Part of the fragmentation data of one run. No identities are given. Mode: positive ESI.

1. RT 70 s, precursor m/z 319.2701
107.8723; 6 | 116.9626; 5 |
118.8817; 7 | 125.9735; 7 |
129.1087; 6 | 159.1351; 6 |
161.7947; 5 | 162.9726; 100 |
163.9796; 8 | 164.9701; 11 |
178.9491; 6 | 180.9815; 32 |
182.9997; 6 | 196.1697; 6 |
198.9978; 7 | 201.0440; 7 |
203.0695; 7 | 204.0519; 6 |
204.9598; 6 | 209.0111; 6 |
240.9858; 38 | 242.9298; 6 |
242.9805; 13 | 258.8625; 6 |
258.9980; 16 | 265.1568; 6 |
272.9881; 5 | 301.1964; 8 |
316.2027; 6 | 317.1664; 6 |
317.2050; 6

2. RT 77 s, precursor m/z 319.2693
84.9565; 6 | 116.9069; 5 |
134.9558; 6 | 149.9642; 8 |
162.9730; 100 | 163.9802; 10 |
164.9672; 10 | 165.9654; 6 |
179.9572; 5 | 180.9831; 18 |
185.1114; 6 | 198.9926; 5 |
209.9794; 7 | 214.9600; 6 |
239.9215; 5 | 240.9861; 63 |
241.0665; 5 | 241.9922; 6 |
242.9793; 9

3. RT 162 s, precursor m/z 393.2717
131.0043; 40 | 133.0600; 38 |
147.1249; 42 | 149.0223; 67 |
150.0260; 33 | 159.1128; 42 |
162.9776; 56 | 175.1020; 35 |
178.9998; 38 | 185.1148; 100 |
186.0491; 32 | 219.0844; 34 |
221.0864; 32 | 230.0766; 31 |
231.1010; 33 | 232.9502; 34 |
233.0808; 37 | 234.0815; 31 |
241.1121; 39 | 295.8729; 38 |
296.2016; 52 | 302.0943; 33 |
303.0497; 32 | 313.1833; 42 |
316.1133; 39 | 317.0481; 37 |
335.9756; 37 | 338.1130; 37 |
338.1569; 48 | 340.1543; 68 |
342.2570; 33 | 378.0262; 38 |
382.1583; 39 | 389.6997; 33 |
391.1862; 37 | 391.2688; 40

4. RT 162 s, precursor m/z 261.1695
110.1397; 6 | 148.9749; 6 |
181.0800; 6 | 183.0429; 6 |
184.9568; 9 | 185.1133; 100 |
186.0931; 8 | 186.1198; 23 |
186.9328; 6 | 188.1097; 5 |
189.0854; 6 | 201.0751; 6 |
202.9192; 7 | 207.0649; 6 |
215.1230; 6 | 216.9423; 6 |
217.0479; 5 | 219.0992; 6 |
220.0428; 6 | 224.0968; 9 |
235.0564; 7 | 243.3080; 5 |
246.0817; 7 | 259.0766; 6 |
259.1098; 6 | 259.1453; 5

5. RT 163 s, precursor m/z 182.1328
97.9668; 89 | 100.9923; 54 |
101.0157; 43 | 103.0016; 56 |
103.8840; 45 | 107.0847; 60 |
110.9578; 67 | 125.0544; 49 |
129.9404; 52 | 134.9375; 45 |
134.9720; 43 | 139.9724; 68 |
140.9512; 66 | 140.9971; 50 |
141.9593; 100 | 142.9880; 61 |
143.8555; 43 | 143.9988; 48 |
144.9868; 66 | 157.0510; 44 |
158.9672; 66 | 159.9674; 87 |
162.9719; 51 | 163.1330; 39 |
164.0736; 51 | 175.0704; 43

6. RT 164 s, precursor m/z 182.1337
75.9947; 49 | 97.9647; 100 |
101.0036; 33 | 102.0001; 36 |
106.9981; 31 | 107.0723; 38 |
113.0258; 33 | 114.9849; 28 |
118.9840; 28 | 125.0577; 36 |
125.9917; 28 | 126.0386; 36 |
133.0392; 44 | 139.0789; 34 |
141.9568; 87 | 141.9949; 30 |
142.9379; 36 | 144.9842; 43 |
153.9933; 42 | 162.1113; 30 |
162.9689; 29 | 163.1061; 30 |
163.1315; 35 | 164.1014; 28 |
164.1218; 29 | 166.0651; 36 |
172.0604; 48

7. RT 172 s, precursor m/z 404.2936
119.0361; 41 | 121.0355; 37 |
130.0446; 33 | 136.0639; 34 |
155.1040; 37 | 162.0099; 33 |
163.1213; 47 | 164.1141; 34 |
171.0984; 40 | 187.1498; 43 |
190.8680; 37 | 197.1210; 45 |
198.0834; 34 | 205.0802; 45 |
212.0107; 36 | 212.1180; 34 |
213.0494; 48 | 228.0551; 36 |
229.0527; 44 | 241.0993; 34 |
277.0266; 39 | 279.0773; 38 |
279.1039; 35 | 279.1438; 46 |
283.1548; 42 | 290.1020; 43 |
304.1712; 39 | 313.0842; 36 |
317.1327; 41 | 326.1205; 39 |
359.1943; 36 | 360.2058; 34 |
367.1700; 36 | 374.9326; 35 |
376.1960; 100 | 398.0285; 35

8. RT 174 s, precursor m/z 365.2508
109.1009; 9 | 144.0371; 8 |
169.1002; 8 | 175.1047; 11 |
192.1021; 8 | 195.0979; 100 |
196.0979; 26 | 211.0641; 24 |
211.0936; 8 | 218.0783; 13 |
220.9975; 8 | 225.0990; 11 |
229.0755; 15 | 230.0827; 8 |
244.0413; 11 | 265.8731; 9 |
267.1207; 16 | 270.1607; 10 |
285.0920; 13 | 286.3120; 8 |
289.0751; 37 | 294.0913; 9 |
298.1332; 9 | 301.1348; 8 |
304.1630; 9 | 306.0157; 8 |
306.1620; 11 | 307.1901; 10 |
317.0483; 8 | 321.1650; 8 |
327.1414; 8 | 351.1645; 10 |
357.1500; 9 | 362.1355; 9 |
363.1414; 13 | 363.1712; 16

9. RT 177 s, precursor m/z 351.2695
105.0658; 24 | 119.0862; 19 |
129.0685; 22 | 136.9702; 19 |
142.0756; 23 | 147.1152; 20 |
166.0833; 19 | 175.1088; 24 |
180.0744; 22 | 199.1102; 19 |
201.0750; 22 | 207.1021; 22 |
208.1430; 25 | 229.1101; 19 |
230.1218; 22 | 233.0139; 22 |
233.1143; 35 | 235.1971; 19 |
242.0803; 21 | 247.1411; 21 |
257.1254; 35 | 259.1246; 23 |
271.0673; 19 | 273.0902; 21 |
279.1609; 25 | 285.1298; 20 |
291.1644; 19 | 294.2307; 19 |
295.1237; 21 | 303.1329; 21 |
313.0671; 37 | 317.1624; 28 |
331.1890; 21 | 337.2535; 20 |
346.4003; 21 | 349.1943; 100

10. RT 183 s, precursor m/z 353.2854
111.8927; 6 | 112.1054; 6 |
130.0743; 6 | 151.1116; 6 |
152.1027; 6 | 160.0782; 7 |
162.9717; 7 | 163.1140; 6 |
173.1247; 6 | 184.9947; 9 |
185.1545; 6 | 195.0686; 7 |
205.1165; 6 | 216.0814; 8 |
241.0905; 6 | 241.1740; 7 |
245.1929; 6 | 247.0599; 6 |
251.1271; 7 | 270.1900; 7 |
275.1389; 8 | 275.2001; 11 |
276.1334; 7 | 277.1390; 11 |
282.0546; 6 | 291.1898; 7 |
297.0997; 10 | 301.1197; 7 |
316.0815; 7 | 316.1436; 7 |
325.1322; 6 | 329.0410; 6 |
333.2051; 7 | 351.1357; 8 |
351.1739; 11 | 351.2143; 100

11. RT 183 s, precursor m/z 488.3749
131.0020; 61 | 134.1066; 61 |
136.9912; 56 | 137.0447; 56 |
195.1148; 71 | 200.0802; 58 |
201.1005; 73 | 225.7533; 63 |
251.1904; 58 | 253.0706; 56 |
260.1619; 56 | 273.0698; 56 |
274.0935; 61 | 288.1467; 58 |
291.0388; 63 | 307.0540; 56 |
307.0888; 69 | 316.1558; 71 |
317.1545; 56 | 324.2286; 60 |
327.0585; 61 | 334.1506; 63 |
337.1732; 56 | 341.1534; 71 |
378.1540; 71 | 383.1355; 64 |
389.1147; 63 | 390.1910; 58 |
398.1166; 57 | 398.2238; 70 |
413.2630; 100 | 414.2555; 61 |
444.7419; 56 | 453.2793; 56 |
456.6814; 69 | 480.1797; 70

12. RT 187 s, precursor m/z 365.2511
134.0720; 17 | 157.0984; 18 |
166.0999; 27 | 170.9503; 17 |
175.1046; 17 | 182.0507; 16 |
186.0111; 16 | 192.1434; 18 |
193.0852; 21 | 208.0397; 18 |
208.0656; 19 | 215.0646; 19 |
218.1281; 19 | 221.1156; 59 |
222.1225; 100 | 223.0791; 17 |
223.1315; 18 | 233.1190; 20 |
243.1001; 17 | 251.1659; 17 |
261.1436; 19 | 268.9353; 18 |
271.1231; 16 | 275.2022; 17 |
276.1209; 17 | 278.1489; 30 |
289.0756; 16 | 303.1918; 18 |
319.1539; 61 | 323.1544; 18 |
331.1956; 17 | 347.1810; 34 |
357.1573; 20 | 363.1487; 26 |
363.1794; 53 | 363.2124; 31

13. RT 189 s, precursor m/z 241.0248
55.9843; 7 | 93.0641; 7 |
116.9999; 8 | 119.0798; 8 |
122.1066; 7 | 123.0496; 7 |
133.0303; 6 | 134.0652; 7 |
135.1203; 6 | 136.9284; 8 |
147.9469; 10 | 149.0989; 8 |
157.0113; 9 | 162.0534; 9 |
162.9729; 100 | 164.9697; 6 |
165.0515; 7 | 167.1058; 8 |
172.9049; 6 | 180.9805; 18 |
181.0614; 6 | 181.9811; 7 |
185.0409; 8 | 197.9411; 9 |
198.0055; 8 | 198.1875; 7 |
200.0578; 9 | 209.0084; 7 |
209.1148; 8 | 209.1638; 9 |
223.1284; 8 | 228.8167; 9 |
231.0347; 6 | 236.1292; 9 |
239.1848; 13 | 239.2587; 7

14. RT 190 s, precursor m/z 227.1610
96.9981; 73 | 101.1057; 57 |
131.0133; 59 | 144.0202; 63 |
147.0789; 55 | 152.9874; 72 |
155.8412; 57 | 157.1723; 88 |
159.1185; 55 | 160.1159; 63 |
161.1323; 63 | 162.0810; 60 |
163.9435; 59 | 164.0556; 72 |
165.1287; 73 | 168.9471; 55 |
173.0355; 76 | 173.1036; 59 |
178.1328; 67 | 186.9372; 63 |
188.0304; 61 | 191.1185; 53 |
193.1238; 67 | 193.1582; 77 |
198.0780; 61 | 199.0960; 53 |
204.9625; 60 | 208.1401; 79 |
209.1203; 100 | 211.1263; 61 |
211.1570; 56 | 212.1645; 64 |
219.0578; 75 | 223.0581; 57 |
225.1414; 97 | 225.2391; 91

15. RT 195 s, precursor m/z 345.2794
100.9375; 29 | 105.0064; 41 |
109.0976; 30 | 113.0955; 31 |
117.0533; 31 | 119.0360; 33 |
127.0750; 29 | 129.0501; 28 |
140.0520; 37 | 145.1110; 29 |
163.0983; 31 | 173.1242; 30 |
185.1149; 30 | 205.0162; 35 |
205.0931; 32 | 213.0869; 31 |
215.1022; 32 | 230.1544; 34 |
233.1349; 29 | 240.2307; 100 |
241.2318; 53 | 242.2438; 33 |
243.1057; 32 | 247.1656; 31 |
254.7538; 35 | 266.1807; 33 |
267.1567; 29 | 271.0929; 36 |
271.1753; 30 | 282.0839; 31 |
285.1371; 29 | 286.0788; 38 |
299.1434; 35 | 306.0879; 29 |
330.0624; 29 | 343.2319; 63

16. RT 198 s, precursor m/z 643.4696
156.0349; 76 | 171.1114; 76 |
179.0715; 89 | 205.1504; 71 |
207.0930; 78 | 211.0614; 67 |
246.0720; 64 | 250.1833; 100 |
273.1516; 64 | 285.1038; 65 |
286.1969; 70 | 316.1270; 65 |
341.1418; 65 | 348.2023; 84 |
393.2903; 62 | 397.1675; 64 |
402.1924; 62 | 421.2346; 79 |
426.3227; 67 | 446.1819; 84 |
448.2019; 75 | 450.7418; 73 |
481.3003; 71 | 488.0650; 76 |
489.0679; 78 | 495.1646; 64 |
534.7357; 68 | 563.2375; 62 |
584.8552; 71 | 617.1844; 67 |
622.2823; 75 | 626.2352; 62 |
630.3606; 64 | 633.7962; 71 |
641.2593; 70 | 641.3181; 81

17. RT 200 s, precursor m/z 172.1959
112.8440; 48 | 116.1103; 62 |
125.9896; 40 | 128.0283; 56 |
130.0029; 40 | 130.1265; 42 |
130.1606; 100 | 133.9913; 47 |
134.9814; 51 | 140.0430; 58 |
144.9590; 61 | 157.0734; 58 |
160.0731; 57 | 161.0768; 38 |
163.1115; 39 | 164.1092; 43 |
166.0551; 44 | 168.9940; 40 |
170.0564; 59

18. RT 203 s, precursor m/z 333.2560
101.9487; 22 | 117.0641; 27 |
134.9534; 24 | 135.0367; 30 |
137.0923; 25 | 139.0812; 32 |
151.0831; 26 | 160.0830; 21 |
161.1347; 25 | 176.0774; 22 |
179.9653; 31 | 182.1041; 24 |
184.1292; 34 | 185.1297; 22 |
189.1316; 27 | 195.1339; 21 |
197.9713; 28 | 203.1003; 27 |
224.0815; 28 | 232.9862; 26 |
243.0841; 27 | 245.1456; 31 |
245.1955; 28 | 251.1322; 22 |
255.1544; 45 | 257.9763; 21 |
275.2473; 24 | 283.0844; 22 |
287.1538; 28 | 292.9596; 22 |
295.2189; 23 | 298.2013; 23 |
312.9750; 28 | 314.1168; 31 |
331.1374; 21 | 331.1852; 100

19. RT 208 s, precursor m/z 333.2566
97.9096; 12 | 121.0618; 12 |
129.0683; 15 | 134.9535; 11 |
149.0548; 12 | 155.0818; 11 |
156.0349; 10 | 163.1468; 11 |
167.0822; 10 | 169.1051; 9 |
170.0328; 10 | 178.9435; 10 |
179.9617; 15 | 186.9702; 10 |
195.1367; 9 | 197.9798; 11 |
199.0341; 9 | 201.0889; 12 |
202.1288; 10 | 218.9693; 10 |
228.1424; 10 | 229.1595; 10 |
233.8985; 10 | 235.0473; 12 |
253.1335; 12 | 256.9797; 9 |
257.9731; 18 | 269.1014; 12 |
273.1220; 9 | 275.9875; 10 |
285.1038; 9 | 293.1165; 13 |
303.0767; 11 | 307.0535; 9 |
315.1926; 19 | 331.1873; 100

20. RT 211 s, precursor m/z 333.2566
65.9727; 17 | 128.9597; 19 |
141.0879; 17 | 149.0984; 19 |
154.0054; 15 | 156.0820; 15 |
168.9493; 15 | 169.1204; 14 |
178.9464; 16 | 179.9642; 40 |
180.7984; 16 | 181.0527; 18 |
197.9712; 20 | 200.8573; 15 |
222.1402; 20 | 230.1605; 16 |
237.1110; 21 | 243.1088; 16 |
247.0749; 17 | 253.0826; 15 |
255.1241; 22 | 255.9686; 23 |
256.9622; 18 | 270.7097; 19 |
277.1091; 16 | 281.1054; 17 |
282.7929; 22 | 283.1110; 15 |
288.1729; 15 | 295.1298; 23 |
300.2252; 17 | 306.7777; 15 |
315.1655; 16 | 329.2495; 19 |
331.1299; 19 | 331.1866; 100

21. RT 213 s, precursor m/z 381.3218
105.0697; 12 | 147.1174; 11 |
162.9713; 15 | 179.0394; 11 |
192.0355; 15 | 195.1339; 14 |
199.1463; 11 | 205.0933; 15 |
207.1218; 11 | 225.0477; 16 |
241.0406; 13 | 246.1250; 14 |
265.0684; 12 | 272.1131; 15 |
275.1945; 13 | 287.1369; 12 |
293.0482; 17 | 299.0954; 13 |
301.1258; 9 | 301.1640; 11 |
303.1557; 12 | 304.1586; 14 |
306.9940; 11 | 313.1933; 15 |
317.1645; 11 | 319.2483; 13 |
323.1538; 15 | 324.0846; 14 |
335.1766; 11 | 345.1600; 11 |
346.2367; 11 | 379.2077; 20 |
379.2444; 100

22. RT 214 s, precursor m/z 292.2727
95.0499; 5 | 96.0888; 5 |
99.0808; 6 | 101.0056; 6 |
105.0657; 5 | 116.0050; 5 |
119.0823; 16 | 128.1421; 10 |
129.1339; 5 | 133.0979; 9 |
137.0955; 14 | 138.1253; 5 |
141.1424; 5 | 149.0970; 9 |
149.1301; 5 | 151.0978; 6 |
160.1329; 10 | 162.1265; 6 |
165.0587; 6 | 171.1166; 5 |
178.1247; 6 | 179.1277; 6 |
180.1724; 5 | 181.1306; 5 |
194.1511; 5 | 201.1369; 5 |
205.1190; 7 | 206.9386; 7 |
225.1165; 5 | 236.2335; 5 |
257.1912; 8 | 263.2087; 6 |
264.2313; 100 | 265.2360; 11 |
274.2141; 8 | 275.1999; 17

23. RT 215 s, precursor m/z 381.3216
109.0636; 35 | 125.0931; 23 |
137.0934; 24 | 143.0925; 30 |
146.0957; 30 | 152.0116; 32 |
157.1106; 25 | 186.9729; 25 |
190.0057; 31 | 193.0462; 27 |
236.1363; 28 | 240.0715; 27 |
251.1017; 50 | 263.1248; 23 |
275.1351; 26 | 281.1858; 25 |
288.2408; 29 | 295.2908; 27 |
297.1404; 28 | 297.2192; 23 |
300.3151; 25 | 303.0008; 26 |
303.1560; 100 | 304.1497; 33 |
315.2041; 34 | 325.2142; 30 |
329.0801; 27 | 333.0959; 28 |
349.1870; 25 | 353.7013; 28 |
355.6689; 24 | 359.2396; 30 |
365.1767; 25 | 375.9550; 28 |
379.2093; 35 | 379.2466; 51

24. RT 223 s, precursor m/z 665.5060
125.0953; 11 | 127.0774; 12 |
206.9930; 11 | 251.0891; 15 |
252.0833; 10 | 257.1135; 16 |
269.1061; 15 | 274.2083; 9 |
275.0497; 9 | 277.0855; 10 |
319.0884; 8 | 322.1780; 9 |
324.3033; 9 | 338.2122; 24 |
344.6833; 9 | 349.1684; 9 |
352.1871; 10 | 353.0802; 11 |
354.1830; 8 | 355.1841; 100 |
356.1884; 13 | 357.2007; 9 |
357.6872; 8 | 369.1747; 9 |
370.6522; 12 | 395.1711; 9 |
397.2151; 15 | 406.7150; 9 |
499.3716; 8 | 500.3549; 10 |
502.3379; 10 | 518.3468; 9 |
550.1327; 8 | 566.2686; 9 |
586.1071; 9 | 587.2302; 9

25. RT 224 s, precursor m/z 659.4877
96.8549; 8 | 159.0848; 9 |
162.0935; 10 | 202.0551; 10 |
228.0581; 11 | 251.0914; 8 |
255.0812; 8 | 268.0869; 11 |
269.1080; 17 | 272.1754; 8 |
273.1053; 8 | 274.2157; 33 |
275.2122; 8 | 288.1144; 9 |
289.1807; 8 | 303.0664; 8 |
333.2083; 8 | 338.2102; 100 |
339.2141; 37 | 340.2111; 88 |
341.2104; 24 | 342.2030; 9 |
343.2197; 8 | 345.3263; 8 |
347.1493; 9 | 349.1652; 15 |
352.2205; 8 | 358.1313; 8 |
367.1775; 9 | 368.1796; 8 |
385.2605; 8 | 397.2197; 8 |
501.2410; 8 | 573.2280; 10 |
579.2151; 12 | 643.3676; 8

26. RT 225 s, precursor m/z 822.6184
123.8895; 39 | 155.1015; 33 |
213.1568; 36 | 233.0773; 47 |
235.1295; 36 | 247.0281; 32 |
258.1448; 32 | 269.9965; 34 |
275.0228; 33 | 321.1962; 34 |
338.2121; 100 | 362.8279; 35 |
367.2118; 33 | 376.2003; 61 |
399.1488; 32 | 423.1644; 41 |
437.1853; 39 | 451.2234; 45 |
475.1984; 34 | 492.1488; 34 |
497.2657; 37 | 506.2212; 37 |
509.2729; 80 | 509.3783; 39 |
510.2680; 39 | 524.2990; 38 |
546.3719; 36 | 549.2878; 32 |
565.3314; 34 | 570.9144; 35 |
598.9390; 39 | 749.6621; 42 |
778.3138; 33 | 778.3583; 33 |
784.9459; 32 | 806.4683; 46

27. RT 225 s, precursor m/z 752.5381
48.9994; 2 | 162.0857; 2 |
218.9218; 3 | 239.1285; 3 |
257.1128; 2 | 274.2119; 5 |
275.2127; 2 | 315.0941; 2 |
334.2078; 2 | 338.1046; 2 |
338.2106; 93 | 339.2151; 29 |
340.2068; 12 | 341.1156; 2 |
425.1395; 2 | 436.3905; 2 |
437.1910; 100 | 438.1962; 36 |
439.2004; 6 | 441.1960; 2 |
442.7282; 2 | 452.1407; 3 |
457.1606; 2 | 530.2665; 2 |
741.8897; 2

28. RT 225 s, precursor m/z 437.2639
137.1259; 54 | 195.0641; 66 |
197.0062; 61 | 199.0618; 58 |
209.1198; 64 | 227.1721; 61 |
233.0801; 70 | 233.1925; 73 |
237.0772; 55 | 249.0752; 66 |
255.1508; 66 | 259.0214; 70 |
260.9852; 69 | 265.2139; 69 |
276.0995; 85 | 292.1593; 60 |
294.0673; 69 | 305.8684; 52 |
311.1571; 55 | 326.1151; 66 |
330.1563; 75 | 336.1315; 87 |
338.2107; 58 | 349.1567; 66 |
357.0847; 55 | 357.1581; 46 |
367.1820; 66 | 371.1499; 67 |
380.0708; 55 | 383.0212; 67 |
383.1459; 55 | 425.7347; 79 |
431.2300; 60 | 434.2631; 57 |
437.2656; 100

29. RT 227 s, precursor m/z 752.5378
274.2123; 7 | 275.2153; 3 |
338.2105; 100 | 339.2123; 14 |
340.2104; 6 | 355.1896; 2 |
437.1918; 86 | 438.0555; 2 |
438.1947; 25 | 439.1974; 2

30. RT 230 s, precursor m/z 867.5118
159.1175; 4 | 226.9565; 3 |
267.1819; 4 | 285.2401; 3 |
325.2321; 3 | 329.0800; 4 |
335.2168; 4 | 338.2112; 3 |
343.2217; 4 | 388.9294; 5 |
437.1995; 6 | 450.4165; 3 |
453.1644; 100 | 454.1681; 21 |
455.1670; 15 | 455.2952; 3 |
456.1684; 5 | 458.3322; 3 |
515.2071; 3 | 524.3448; 3 |
528.9346; 3 | 573.2283; 3 |
583.1093; 3 | 616.2601; 4 |
684.3632; 3 | 698.9285; 3 |
736.4099; 3 | 739.1072; 3 |
775.2635; 3 | 778.0143; 3 |
784.6730; 4 | 805.7624; 3 |
817.3391; 3 | 824.6378; 3 |
865.4147; 3 | 867.5091; 7

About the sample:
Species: Cyanobacteria
Acquired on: maXis
Study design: A library of chromatographic fractions from cyanobacteria collections was profiled by LC-MS/MS for molecular networking and natural product discovery. Runs are plate-well fractions plus DMSO and solvent blanks; no treatment comparison is designed.
Preparation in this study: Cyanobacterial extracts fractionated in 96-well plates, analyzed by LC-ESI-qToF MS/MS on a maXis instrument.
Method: LC-ESI-qToF MS/MS, maXis
Data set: Cyanobacteria
